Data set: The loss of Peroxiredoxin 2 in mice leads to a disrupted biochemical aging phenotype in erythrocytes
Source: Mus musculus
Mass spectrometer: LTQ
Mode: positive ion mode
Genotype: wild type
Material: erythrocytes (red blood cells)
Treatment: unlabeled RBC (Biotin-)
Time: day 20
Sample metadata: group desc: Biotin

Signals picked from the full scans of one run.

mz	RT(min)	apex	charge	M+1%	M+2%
531.5	6.17	1.9e4	-	-	-
461.1	6.17	1.6e4	-	-	-
370.1	6.17	1.6e4	-	-	-
518.4	6.17	1.0e4	-	-	-
304.8	6.18	5.5e4	-	-	-
384.3	6.18	3.2e4	-	-	-
403.4	6.18	3.1e4	-	-	-
305.9	6.18	2.7e4	-	-	-
700.4	6.18	2.4e4	-	-	-
170.2	6.18	2.0e4	-	-	-
584.2	6.18	2.0e4	-	-	-
293.1	6.18	1.7e4	-	-	-
846.3	6.18	1.7e4	-	-	-
902.0	6.18	1.4e4	-	-	-
550.9	6.18	1.3e4	-	-	-
234.1	6.19	5.8e4	-	-	-
549.4	6.19	4.7e4	-	-	-
390.5	6.19	4.7e4	-	-	-
381.9	6.19	3.4e4	-	-	-
100.2	6.19	3.1e4	-	-	-
222.1	6.19	2.8e4	-	-	-
838.1	6.19	2.6e4	-	-	-
332.8	6.19	2.5e4	-	-	-
220.1	6.19	2.1e4	-	-	-
236.1	6.19	2.1e4	-	-	-
728.2	6.19	1.9e4	-	-	-
757.5	6.19	1.8e4	-	-	-
220.9	6.19	1.6e4	-	-	-
492.2	6.19	1.3e4	-	-	-
580.4	6.19	1.0e4	-	-	-
766.3	6.19	5.6e4	1	44	-
409.5	6.19	5.3e4	-	-	-
750.3	6.19	4.1e4	1	46	-
528.3	6.19	3.6e4	-	-	-
362.1	6.19	3.6e4	-	-	-
383.4	6.19	3.3e4	-	-	-
496.0	6.19	2.8e4	-	-	-
335.2	6.19	2.1e4	-	-	-
389.1	6.19	2.1e4	-	-	-
458.1	6.19	1.7e4	-	-	-
